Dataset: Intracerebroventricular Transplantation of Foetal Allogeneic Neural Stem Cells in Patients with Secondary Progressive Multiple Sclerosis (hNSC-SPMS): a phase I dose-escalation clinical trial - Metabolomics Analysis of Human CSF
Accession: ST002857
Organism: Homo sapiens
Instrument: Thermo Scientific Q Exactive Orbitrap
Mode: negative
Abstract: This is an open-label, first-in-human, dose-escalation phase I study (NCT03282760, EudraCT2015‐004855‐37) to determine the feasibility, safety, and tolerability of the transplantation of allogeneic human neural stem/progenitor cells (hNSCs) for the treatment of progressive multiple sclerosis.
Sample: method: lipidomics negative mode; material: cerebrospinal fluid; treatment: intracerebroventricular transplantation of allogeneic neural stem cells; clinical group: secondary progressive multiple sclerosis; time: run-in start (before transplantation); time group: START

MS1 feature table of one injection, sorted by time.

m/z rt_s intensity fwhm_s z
184.097 139 3.1e4 11 -
168.019 139 3.1e4 3 -
237.044 139 2.5e4 4 -
226.012 139 2.5e4 3 -
172.993 139 2.1e4 18 -
225.185 139 1.9e4 6 -
207.087 139 8.2e4 5 -
179.019 139 7.7e4 4 -
473.283 139 4.7e4 5 -
247.031 139 4.6e4 3 -
133.985 139 4.4e4 7 -
248.141 139 3.6e4 10 -
202.987 139 2.3e4 8 -
168.066 139 2.1e4 12 -
225.061 140 1.1e5 5 -
193.035 140 1.1e5 6 -
269.151 140 7.9e4 20 -
151.987 140 3.9e4 6 -
174.113 140 1.6e4 5 -
488.108 140 7.7e4 7 -
463.328 140 6.7e4 8 -
287.045 140 6.2e4 6 -
283.994 140 5.9e4 7 -
477.249 140 5.7e4 24 -
655.068 140 5.3e4 7 -
306.961 140 5.0e4 3 -
170.081 140 4.9e4 4 -
297.153 140 3.5e4 5 -
431.087 140 3.2e4 5 -
291.198 140 2.5e4 4 -
137.026 140 1.5e4 8 -
507.031 141 1.1e5 13 1
604.088 141 1.0e5 5 -
274.972 141 9.4e4 4 -
345.032 141 9.2e4 7 -
437.025 141 8.7e4 7 -
244.997 141 8.4e4 4 -
454.069 141 7.9e4 6 -
579.069 141 7.7e4 7 1
699.077 141 7.5e4 2 1
305.964 141 7.3e4 3 -
821.117 141 6.5e4 4 -
359.048 141 6.3e4 5 -
473.109 141 6.1e4 6 -
471.066 141 5.9e4 5 -
531.046 141 5.6e4 7 -
731.066 141 5.5e4 5 -
585.099 141 5.3e4 5 -
491.090 141 5.1e4 6 -
507.139 141 5.0e4 10 -
517.030 141 5.0e4 5 -
565.018 141 4.6e4 5 -
582.105 141 4.4e4 5 -
434.320 141 4.2e4 10 -
804.105 141 3.8e4 4 -
508.139 141 3.1e4 5 -
227.986 141 3.0e4 3 -
144.065 141 1.8e4 7 -
429.047 142 1.2e5 6 -
623.126 142 8.2e4 10 -
578.067 142 7.0e4 8 -
493.124 142 6.0e4 8 -
154.946 142 4.9e4 6 -
653.087 142 3.4e4 3 -
194.093 142 2.7e4 8 -
228.124 142 2.2e4 3 -
388.270 142 1.1e5 4 -
323.220 142 6.8e4 3 -
216.124 142 3.0e4 5 -
215.005 142 1.9e4 4 -
337.236 143 1.1e5 5 -
313.043 143 5.2e4 5 -
327.094 143 2.7e4 3 -
681.296 144 8.9e4 4 -
284.992 144 5.4e4 5 -
376.024 144 4.7e4 9 -
436.205 144 4.3e4 18 -
224.674 145 7.2e4 4 -
685.115 145 4.9e4 3 -
239.163 145 4.8e4 7 -
302.023 145 4.7e4 7 -
371.120 145 4.2e4 9 -
490.998 145 3.9e4 12 -
583.028 145 3.3e4 8 -
223.676 146 1.1e5 3 -
388.061 146 9.9e4 8 -
193.098 146 6.3e4 7 -
451.024 146 5.6e4 4 -
430.694 146 5.1e4 7 -
179.906 146 5.0e4 7 -
180.102 146 4.6e4 13 -
137.026 146 4.1e4 4 -
639.033 146 8.1e4 4 -
224.671 146 4.7e4 5 -
525.079 146 4.5e4 8 -
664.054 147 1.1e5 7 -
683.093 147 1.0e5 4 -
760.043 147 9.3e4 2 -
759.043 147 8.1e4 3 -
418.959 147 6.8e4 12 -
519.104 147 5.9e4 6 -
507.049 147 4.7e4 8 -
624.127 147 4.7e4 10 -
166.098 147 3.2e4 5 -
135.055 147 2.2e4 7 -
447.118 147 9.8e4 7 -
170.118 147 7.8e4 12 -
375.275 147 5.2e4 8 -
390.312 147 4.1e4 9 -
146.965 148 1.2e5 8 -
554.346 148 1.1e5 4 -
195.114 148 8.0e4 5 -
285.065 148 7.1e4 9 -
148.076 148 6.3e4 5 -
645.066 148 6.1e4 5 -
391.020 148 5.2e4 3 -
222.124 148 4.5e4 3 -
176.082 148 3.4e4 17 -
170.081 148 3.1e4 4 -
140.071 149 1.2e5 13 -
463.096 149 9.7e4 7 -
259.119 149 6.4e4 4 -
182.082 149 5.1e4 9 -
192.980 149 3.5e4 3 -
465.093 149 3.4e4 3 -
241.181 149 5.0e4 4 -
155.081 149 3.0e4 4 -
242.039 149 7.8e4 17 -
150.066 149 7.7e4 25 -
333.138 149 6.6e4 12 -
407.265 149 5.6e4 11 -
213.149 149 5.4e4 101 -
238.958 149 5.3e4 7 -
527.020 149 4.2e4 2 -
377.039 149 3.4e4 4 -
172.993 149 2.4e4 2 -
157.097 150 5.1e4 13 -
573.090 150 3.7e4 3 -
242.221 150 3.5e4 2 -
511.007 150 1.1e5 3 -
185.154 150 8.0e4 103 -
130.040 150 3.1e4 14 -
146.965 151 1.2e5 15 -
613.076 151 1.0e5 3 1
748.146 151 7.7e4 3 -
261.042 151 7.6e4 13 -
321.062 151 7.1e4 8 -
159.975 151 5.7e4 22 -
526.091 151 5.1e4 5 -
495.066 151 5.1e4 7 -
451.023 151 5.0e4 3 -
199.133 151 4.2e4 5 -
450.061 151 9.8e4 12 -
439.070 151 4.7e4 2 -
194.905 151 4.4e4 5 -
151.050 151 3.5e4 3 -
283.166 152 1.0e5 74 -
369.301 152 8.3e4 3 -
164.082 152 7.4e4 9 -
407.086 152 6.7e4 3 -
449.081 153 1.2e5 5 -
417.072 153 1.1e5 13 -
230.140 153 1.0e5 89 -
526.134 153 9.4e4 10 -
166.046 153 9.4e4 8 -
211.063 153 6.9e4 9 -
188.129 153 4.9e4 6 -
850.222 154 1.1e5 8 -
433.029 154 9.5e4 22 -
271.013 154 9.2e4 15 -
171.138 154 7.9e4 15 -
501.069 154 7.2e4 11 -
372.050 154 6.7e4 9 -
143.045 154 5.6e4 25 -
168.102 155 4.9e4 7 -
138.055 155 4.1e4 11 -
365.267 156 1.1e5 4 -
185.154 156 7.4e4 9 -
165.262 156 6.0e4 4 -
512.117 157 8.2e4 5 -
253.217 158 1.1e5 31 -
849.220 158 1.0e5 5 -
910.189 158 9.3e4 7 -
207.113 158 6.9e4 4 -
227.004 158 9.8e4 18 -
433.103 158 7.0e4 5 -
407.265 159 9.7e4 25 -
719.356 159 7.2e4 4 -
171.102 159 4.8e4 9 -
477.249 160 1.0e5 7 -
583.049 160 5.3e4 3 -
205.159 160 3.5e4 4 -
279.233 160 1.0e5 7 -
495.067 160 4.8e4 2 -
222.124 160 4.2e4 5 -
1001.216 161 1.1e5 3 -
641.107 161 7.3e4 3 -
603.058 161 6.3e4 5 -
164.082 161 4.3e4 4 -
655.124 161 1.1e5 4 -
700.078 161 1.0e5 7 -
397.332 161 9.7e4 7 -
167.082 161 6.9e4 9 -
983.206 161 5.1e4 5 -
195.113 161 4.7e4 4 -
211.109 161 4.3e4 4 -
163.087 161 4.2e4 6 -
574.110 162 9.4e4 8 -
539.093 162 7.8e4 4 -
228.205 162 4.7e4 4 -
182.082 162 4.4e4 4 -
655.422 163 1.1e5 4 -
305.964 163 9.7e4 5 -
436.206 163 6.5e4 7 -
421.048 164 9.9e4 7 -
170.118 164 8.0e4 11 -
148.076 164 6.0e4 64 -
153.102 164 5.0e4 12 -
316.058 165 1.1e5 11 -
179.906 165 1.0e5 16 -
371.121 165 8.5e4 8 -
575.106 165 8.0e4 7 -
313.658 165 1.2e5 7 -
223.119 165 9.3e4 9 -
1000.257 165 7.7e4 9 -
164.818 165 5.2e4 4 -
717.106 166 1.1e5 6 -
323.221 166 8.2e4 8 -
734.066 166 8.0e4 8 -
228.160 166 7.2e4 15 -
213.149 166 4.8e4 15 -
375.275 168 1.1e5 7 -
390.313 168 1.1e5 13 -
299.081 168 6.6e4 6 -
461.393 169 1.1e5 7 -
226.987 170 7.8e4 10 -
526.134 170 6.2e4 5 -
530.137 171 1.1e5 19 -
568.089 171 1.0e5 11 -
755.132 171 9.8e4 6 -
185.154 171 7.9e4 4 -
369.301 171 1.1e5 7 -
425.363 173 1.1e5 7 -
580.071 173 9.8e4 6 -
222.683 174 1.1e5 6 -
355.033 174 8.6e4 13 -
339.990 174 7.1e4 9 -
149.199 174 4.4e4 8 -
164.082 174 4.6e4 50 -
183.113 175 7.1e4 88 -
137.026 175 5.0e4 6 -
283.167 176 8.3e4 46 -
164.817 176 6.3e4 10 -
159.975 176 3.7e4 33 -
190.098 176 4.3e4 11 -
139.087 176 3.5e4 42 -
137.071 177 7.4e4 50 -
383.316 177 5.7e4 3 -
389.291 177 5.4e4 3 -
198.113 177 3.0e4 3 -
193.098 177 3.0e4 41 -
655.067 177 9.6e4 8 -
660.027 177 8.0e4 4 -
223.145 177 6.0e4 48 -
209.129 177 4.8e4 5 -
533.156 178 1.0e5 3 -
339.327 178 6.6e4 4 -
195.113 178 4.3e4 45 -
226.144 178 2.4e4 6 -
390.313 178 7.2e4 16 -
613.076 178 7.2e4 4 -
150.066 178 6.8e4 58 -
228.160 178 5.7e4 81 -
207.087 178 3.4e4 10 -
152.071 178 2.3e4 4 -
433.011 179 4.3e4 3 -
201.938 179 3.7e4 3 -
255.135 179 3.1e4 49 -
351.252 180 1.0e5 6 -
571.112 180 6.0e4 8 1
178.098 180 5.0e4 45 -
358.014 180 4.3e4 9 -
538.133 180 4.3e4 7 -
714.056 180 3.2e4 8 -
725.127 181 7.3e4 7 1
343.053 181 5.7e4 7 -
306.961 181 5.5e4 6 -
895.404 181 5.2e4 4 -
682.150 181 3.7e4 6 -
771.116 182 1.0e5 5 1
415.093 182 9.6e4 6 -
453.038 182 7.9e4 4 -
1147.277 182 7.7e4 4 1
701.166 182 7.0e4 5 1
317.019 182 4.5e4 7 -
886.113 182 4.4e4 19 -
211.063 182 4.2e4 7 -
1206.265 182 4.1e4 3 -
563.130 182 3.8e4 7 -
505.107 182 3.3e4 8 -
519.832 182 9.6e4 4 1
539.093 182 9.1e4 8 -
710.165 182 8.9e4 4 1
232.924 182 8.1e4 8 -
305.964 182 7.2e4 5 -
479.072 182 6.5e4 8 -
699.150 182 5.4e4 7 1
713.055 182 5.0e4 9 -
210.066 182 4.6e4 14 -
688.114 182 4.0e4 10 -
371.052 182 3.1e4 5 -
192.114 182 2.3e4 33 -
717.104 183 1.2e5 4 1
165.262 183 1.1e5 3 -
389.094 183 1.0e5 5 -
519.853 183 9.9e4 4 -
703.143 183 7.3e4 8 -
491.998 183 6.6e4 9 -
569.086 183 6.2e4 7 -
168.036 183 5.8e4 6 -
164.820 183 5.7e4 2 -
524.333 183 5.6e4 4 -
149.199 183 5.3e4 3 -
495.087 183 4.8e4 4 -
239.446 183 4.6e4 3 -
197.129 183 4.2e4 41 -
353.343 183 4.2e4 4 -
163.061 183 4.0e4 6 -
193.035 183 3.4e4 4 -
210.070 183 2.8e4 4 -
286.166 183 2.7e4 33 -
236.140 183 2.6e4 40 -
687.148 183 2.5e4 4 -
755.133 184 9.8e4 5 -
735.064 184 4.7e4 9 -
404.093 184 3.6e4 4 -
615.161 184 3.1e4 6 -
831.084 184 9.0e4 4 1
1344.208 184 5.6e4 2 1
297.280 184 5.1e4 9 -
584.048 184 4.0e4 7 -
785.092 184 3.1e4 3 -
248.141 184 2.5e4 37 -
597.120 185 6.9e4 4 -
686.173 185 4.5e4 3 -
467.287 185 2.2e4 3 -
130.040 185 2.1e4 36 -
756.134 185 4.6e4 9 -
359.011 185 2.9e4 3 -
412.352 186 2.3e4 4 -
670.177 187 1.8e4 6 -
732.118 187 1.6e4 4 1
689.113 187 1.4e4 3 -
507.048 188 9.7e4 12 1
729.143 188 8.8e4 4 1
668.143 188 8.4e4 5 -
715.126 188 6.8e4 7 1
411.348 188 6.6e4 13 -
685.149 188 3.8e4 3 1
387.062 188 3.2e4 13 -
896.190 188 2.7e4 6 -
769.185 188 2.0e4 3 -
279.172 188 1.5e4 7 -
667.142 188 1.1e5 7 -
834.191 188 2.6e4 6 -
835.189 188 2.4e4 3 -
727.108 188 1.9e4 8 -
284.162 188 1.7e4 31 -
327.094 188 2.4e4 4 -
871.165 188 1.9e4 3 -
250.156 188 1.8e4 38 -
156.066 188 1.3e4 2 -
225.160 188 1.2e4 3 -
626.150 189 4.2e4 4 1
463.060 189 3.2e4 2 -
953.124 189 2.9e4 8 1
833.193 189 2.9e4 5 -
688.146 189 2.8e4 5 1
625.149 189 6.0e4 4 -
915.600 189 2.7e4 3 -
884.114 190 6.6e4 19 1
580.071 190 5.6e4 12 1
669.176 190 2.9e4 7 -
179.056 190 2.7e4 16 -
981.100 190 2.3e4 7 1
661.126 190 2.1e4 3 -
270.146 190 1.7e4 43 -
435.083 190 1.5e4 4 -
281.151 190 1.2e4 4 -
337.312 190 8.9e4 5 1
887.112 190 2.9e4 8 1
239.446 190 1.6e4 2 -
214.189 190 1.6e4 4 -
761.151 191 5.0e4 3 1
921.134 191 3.8e4 6 1
875.145 191 2.1e4 13 -
876.146 191 1.9e4 10 -
818.592 191 2.4e4 4 -
728.110 191 1.4e4 8 -
224.032 192 9.1e4 5 -
